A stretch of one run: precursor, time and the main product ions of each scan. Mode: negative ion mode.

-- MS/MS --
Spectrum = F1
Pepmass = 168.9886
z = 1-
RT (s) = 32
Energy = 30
MZ | RA
----- | -----
57.033 | 1
59.012 | 1
87.008 | 1
125.097 | 1
150.987 | 1
168.989 | 100

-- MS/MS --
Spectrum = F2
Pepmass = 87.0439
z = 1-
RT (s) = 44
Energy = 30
MZ | RA
----- | -----
52.284 | 42
59.013 | 100
62.872 | 42

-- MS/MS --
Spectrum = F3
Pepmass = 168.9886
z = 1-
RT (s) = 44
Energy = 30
MZ | RA
----- | -----
125.096 | 1
168.989 | 100

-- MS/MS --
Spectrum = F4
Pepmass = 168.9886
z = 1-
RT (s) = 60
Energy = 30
MZ | RA
----- | -----
57.034 | 1
81.034 | 1
92.995 | 1
97.065 | 2
105.015 | 1
123.080 | 1
125.060 | 1
125.096 | 5
140.996 | 1
168.989 | 100

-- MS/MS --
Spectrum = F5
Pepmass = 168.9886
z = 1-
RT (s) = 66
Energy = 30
MZ | RA
----- | -----
59.013 | 1
69.008 | 1
85.040 | 1
122.893 | 1
125.060 | 1
125.096 | 3
168.989 | 100

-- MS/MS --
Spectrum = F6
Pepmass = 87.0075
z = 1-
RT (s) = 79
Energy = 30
MZ | RA
----- | -----
77.536 | 100

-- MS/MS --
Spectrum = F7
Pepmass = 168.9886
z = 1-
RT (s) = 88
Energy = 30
MZ | RA
----- | -----
78.919 | 4
80.917 | 5
150.988 | 66
152.967 | 6
168.988 | 100

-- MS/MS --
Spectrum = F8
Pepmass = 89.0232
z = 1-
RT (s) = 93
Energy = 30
MZ | RA
----- | -----
52.334 | 9
89.023 | 100

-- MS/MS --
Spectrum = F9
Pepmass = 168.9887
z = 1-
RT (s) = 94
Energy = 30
MZ | RA
----- | -----
76.969 | 1
78.918 | 1
80.916 | 2
125.060 | 1
125.096 | 1
150.988 | 15
152.967 | 2
168.989 | 100

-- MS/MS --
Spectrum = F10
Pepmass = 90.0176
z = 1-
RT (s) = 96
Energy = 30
MZ | RA
----- | -----
61.019 | 6
90.018 | 100

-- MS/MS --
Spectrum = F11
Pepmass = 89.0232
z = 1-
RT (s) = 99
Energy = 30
MZ | RA
----- | -----
59.013 | 11
61.019 | 15
89.023 | 100

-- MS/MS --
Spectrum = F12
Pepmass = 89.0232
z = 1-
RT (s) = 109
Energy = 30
MZ | RA
----- | -----
60.016 | 8
61.019 | 20
89.023 | 100

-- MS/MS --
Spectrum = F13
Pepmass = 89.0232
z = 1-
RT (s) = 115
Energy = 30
MZ | RA
----- | -----
53.965 | 6
56.893 | 6
61.019 | 19
89.023 | 100

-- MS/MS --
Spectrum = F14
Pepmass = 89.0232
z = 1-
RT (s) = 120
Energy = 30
MZ | RA
----- | -----
61.019 | 18
77.876 | 7
89.023 | 100

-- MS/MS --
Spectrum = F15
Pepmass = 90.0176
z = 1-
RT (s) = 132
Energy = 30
MZ | RA
----- | -----
61.019 | 8
90.018 | 100

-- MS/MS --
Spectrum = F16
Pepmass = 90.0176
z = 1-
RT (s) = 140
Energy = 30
MZ | RA
----- | -----
61.019 | 6
90.018 | 100

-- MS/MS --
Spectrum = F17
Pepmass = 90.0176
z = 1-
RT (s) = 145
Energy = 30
MZ | RA
----- | -----
77.969 | 5
82.959 | 5
90.018 | 100

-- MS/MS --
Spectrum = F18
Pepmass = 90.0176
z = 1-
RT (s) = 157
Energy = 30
MZ | RA
----- | -----
61.019 | 9
90.018 | 100

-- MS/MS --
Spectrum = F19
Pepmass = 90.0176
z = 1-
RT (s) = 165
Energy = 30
MZ | RA
----- | -----
61.019 | 10
90.018 | 100

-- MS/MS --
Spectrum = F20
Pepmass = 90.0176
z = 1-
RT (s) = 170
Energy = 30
MZ | RA
----- | -----
53.072 | 13
71.026 | 14
90.018 | 100

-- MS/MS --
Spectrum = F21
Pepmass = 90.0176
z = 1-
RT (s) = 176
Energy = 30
MZ | RA
----- | -----
88.867 | 12
90.009 | 30
90.018 | 100
90.034 | 23

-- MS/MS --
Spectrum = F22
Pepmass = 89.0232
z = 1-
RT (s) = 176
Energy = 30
MZ | RA
----- | -----
54.804 | 4
64.423 | 4
76.531 | 3
76.670 | 4
87.008 | 5
89.023 | 100

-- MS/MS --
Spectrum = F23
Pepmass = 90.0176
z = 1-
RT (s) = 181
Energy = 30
MZ | RA
----- | -----
58.477 | 19
60.725 | 20
62.862 | 18
71.307 | 18
90.018 | 100

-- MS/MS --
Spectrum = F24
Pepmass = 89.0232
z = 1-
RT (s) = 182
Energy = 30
MZ | RA
----- | -----
54.514 | 3
63.038 | 3
81.073 | 3
89.023 | 100

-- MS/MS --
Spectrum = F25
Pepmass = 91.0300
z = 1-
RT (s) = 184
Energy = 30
MZ | RA
----- | -----
50.002 | 9
56.546 | 4
81.692 | 3
91.030 | 100

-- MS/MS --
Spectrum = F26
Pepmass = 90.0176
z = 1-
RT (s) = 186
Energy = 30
MZ | RA
----- | -----
90.009 | 40
90.018 | 100
90.027 | 69
90.033 | 21

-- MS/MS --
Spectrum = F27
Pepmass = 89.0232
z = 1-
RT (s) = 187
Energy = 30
MZ | RA
----- | -----
58.610 | 2
71.013 | 4
73.224 | 2
80.361 | 3
89.023 | 100

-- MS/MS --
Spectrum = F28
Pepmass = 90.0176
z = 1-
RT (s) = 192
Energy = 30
MZ | RA
----- | -----
53.651 | 30
58.354 | 27
61.778 | 27
68.499 | 29
90.018 | 100

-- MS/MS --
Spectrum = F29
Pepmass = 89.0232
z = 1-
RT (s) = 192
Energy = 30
MZ | RA
----- | -----
81.022 | 2
84.973 | 2
85.545 | 2
89.023 | 100

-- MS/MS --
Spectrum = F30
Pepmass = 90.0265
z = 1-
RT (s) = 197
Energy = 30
MZ | RA
----- | -----
72.016 | 4
73.019 | 1
88.011 | 3
90.027 | 100

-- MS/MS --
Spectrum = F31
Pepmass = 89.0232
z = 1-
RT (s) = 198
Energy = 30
MZ | RA
----- | -----
71.013 | 4
87.008 | 2
89.023 | 100

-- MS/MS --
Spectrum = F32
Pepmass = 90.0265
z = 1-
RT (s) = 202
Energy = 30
MZ | RA
----- | -----
72.016 | 3
73.019 | 1
88.011 | 3
90.027 | 100

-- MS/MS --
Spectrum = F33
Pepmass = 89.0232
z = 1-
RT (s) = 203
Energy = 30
MZ | RA
----- | -----
71.013 | 4
87.008 | 3
89.023 | 100

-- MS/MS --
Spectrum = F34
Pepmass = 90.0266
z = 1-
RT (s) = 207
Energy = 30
MZ | RA
----- | -----
72.016 | 4
73.019 | 1
88.011 | 2
90.027 | 100

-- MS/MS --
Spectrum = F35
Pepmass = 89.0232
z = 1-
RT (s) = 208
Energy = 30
MZ | RA
----- | -----
71.013 | 4
87.008 | 3
89.023 | 100

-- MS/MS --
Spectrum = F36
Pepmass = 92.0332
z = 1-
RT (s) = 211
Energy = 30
MZ | RA
----- | -----
65.013 | 1
74.023 | 4
90.018 | 2
92.033 | 100

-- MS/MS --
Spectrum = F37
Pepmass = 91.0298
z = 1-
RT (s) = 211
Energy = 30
MZ | RA
----- | -----
73.019 | 3
89.014 | 2
91.030 | 100

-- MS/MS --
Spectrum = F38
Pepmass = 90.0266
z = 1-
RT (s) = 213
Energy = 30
MZ | RA
----- | -----
72.016 | 3
73.019 | 1
88.011 | 3
90.027 | 100

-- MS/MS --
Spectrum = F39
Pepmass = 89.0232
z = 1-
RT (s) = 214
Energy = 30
MZ | RA
----- | -----
71.013 | 3
87.008 | 3
89.023 | 100

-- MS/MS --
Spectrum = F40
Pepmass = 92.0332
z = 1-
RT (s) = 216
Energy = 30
MZ | RA
----- | -----
65.013 | 4
72.914 | 2
74.023 | 2
90.017 | 3
92.033 | 100

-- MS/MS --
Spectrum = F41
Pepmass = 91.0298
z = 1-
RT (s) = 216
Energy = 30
MZ | RA
----- | -----
67.981 | 1
73.019 | 4
89.014 | 3
91.030 | 100

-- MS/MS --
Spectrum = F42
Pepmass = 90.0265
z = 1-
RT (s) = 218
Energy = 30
MZ | RA
----- | -----
72.016 | 4
88.011 | 2
90.027 | 100

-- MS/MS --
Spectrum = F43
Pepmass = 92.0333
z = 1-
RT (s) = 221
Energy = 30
MZ | RA
----- | -----
55.922 | 3
65.013 | 9
92.033 | 100

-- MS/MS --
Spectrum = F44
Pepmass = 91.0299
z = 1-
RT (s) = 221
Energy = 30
MZ | RA
----- | -----
60.016 | 1
61.019 | 1
73.019 | 3
89.014 | 3
91.030 | 100

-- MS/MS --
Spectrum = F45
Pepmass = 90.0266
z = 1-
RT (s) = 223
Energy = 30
MZ | RA
----- | -----
55.087 | 2
60.016 | 4
72.016 | 4
82.070 | 2
83.912 | 2
88.011 | 3
90.027 | 100

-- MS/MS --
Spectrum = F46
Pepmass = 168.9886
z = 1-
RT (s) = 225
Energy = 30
MZ | RA
----- | -----
59.013 | 1
71.013 | 1
85.040 | 1
108.044 | 1
125.061 | 1
125.071 | 1
125.096 | 2
127.050 | 1
168.989 | 100

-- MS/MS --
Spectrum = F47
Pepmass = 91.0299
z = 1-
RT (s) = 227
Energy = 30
MZ | RA
----- | -----
50.002 | 1
61.019 | 1
73.019 | 3
89.014 | 2
91.030 | 100

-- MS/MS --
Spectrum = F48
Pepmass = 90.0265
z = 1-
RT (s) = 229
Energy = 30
MZ | RA
----- | -----
52.056 | 3
72.016 | 6
90.027 | 100

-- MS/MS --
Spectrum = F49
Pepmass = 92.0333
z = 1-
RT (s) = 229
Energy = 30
MZ | RA
----- | -----
65.013 | 14
92.033 | 100

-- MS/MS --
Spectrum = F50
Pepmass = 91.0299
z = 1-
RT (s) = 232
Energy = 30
MZ | RA
----- | -----
50.002 | 1
60.016 | 1
61.019 | 1
73.019 | 3
73.995 | 1
89.014 | 2
91.030 | 100

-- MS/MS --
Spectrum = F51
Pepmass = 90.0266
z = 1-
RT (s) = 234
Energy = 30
MZ | RA
----- | -----
59.013 | 11
60.016 | 12
72.016 | 9
90.027 | 100

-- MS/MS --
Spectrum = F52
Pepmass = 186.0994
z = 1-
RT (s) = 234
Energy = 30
MZ | RA
----- | -----
60.019 | 52
61.025 | 100
72.019 | 20
73.025 | 32
74.031 | 11
91.036 | 13
92.042 | 16
105.048 | 9
124.065 | 16
125.096 | 45

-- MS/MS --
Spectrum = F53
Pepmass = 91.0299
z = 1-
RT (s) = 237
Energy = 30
MZ | RA
----- | -----
50.002 | 1
60.016 | 9
60.019 | 2
61.019 | 8
73.019 | 7
73.995 | 1
89.014 | 2
91.030 | 100

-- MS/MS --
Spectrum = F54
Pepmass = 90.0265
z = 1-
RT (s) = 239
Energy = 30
MZ | RA
----- | -----
59.013 | 14
60.019 | 12
72.016 | 8
90.027 | 100

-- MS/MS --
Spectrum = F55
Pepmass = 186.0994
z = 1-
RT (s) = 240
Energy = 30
MZ | RA
----- | -----
60.019 | 51
61.025 | 100
72.019 | 17
73.025 | 31
74.031 | 12
88.039 | 11
91.036 | 11
92.042 | 13
124.066 | 13
125.096 | 54

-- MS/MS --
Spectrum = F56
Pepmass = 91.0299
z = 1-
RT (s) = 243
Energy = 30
MZ | RA
----- | -----
50.002 | 2
58.989 | 1
64.018 | 1
73.019 | 2
73.101 | 1
89.014 | 2
91.030 | 100

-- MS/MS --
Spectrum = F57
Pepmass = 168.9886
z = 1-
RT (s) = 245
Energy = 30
MZ | RA
----- | -----
71.013 | 3
78.958 | 1
125.096 | 5
127.050 | 2
135.936 | 1
151.050 | 2
168.989 | 100

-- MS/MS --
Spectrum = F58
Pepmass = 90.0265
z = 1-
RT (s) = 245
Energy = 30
MZ | RA
----- | -----
59.972 | 6
90.027 | 100

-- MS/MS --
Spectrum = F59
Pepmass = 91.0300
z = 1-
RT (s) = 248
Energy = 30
MZ | RA
----- | -----
50.002 | 2
64.018 | 1
73.019 | 3
89.014 | 2
91.030 | 100

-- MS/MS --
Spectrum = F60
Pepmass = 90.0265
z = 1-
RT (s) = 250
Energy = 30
MZ | RA
----- | -----
82.958 | 7
90.027 | 100

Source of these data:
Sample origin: Homo sapiens
Instrument: Thermo Q Exactive Plus Orbitrap
Material: cultured cells
Strain: H441
Method: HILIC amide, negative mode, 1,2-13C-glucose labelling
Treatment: vehicle (DMSO)
Genotype: wild type
Sample: sample source: H441 Human Lung Cancer Cell
Study: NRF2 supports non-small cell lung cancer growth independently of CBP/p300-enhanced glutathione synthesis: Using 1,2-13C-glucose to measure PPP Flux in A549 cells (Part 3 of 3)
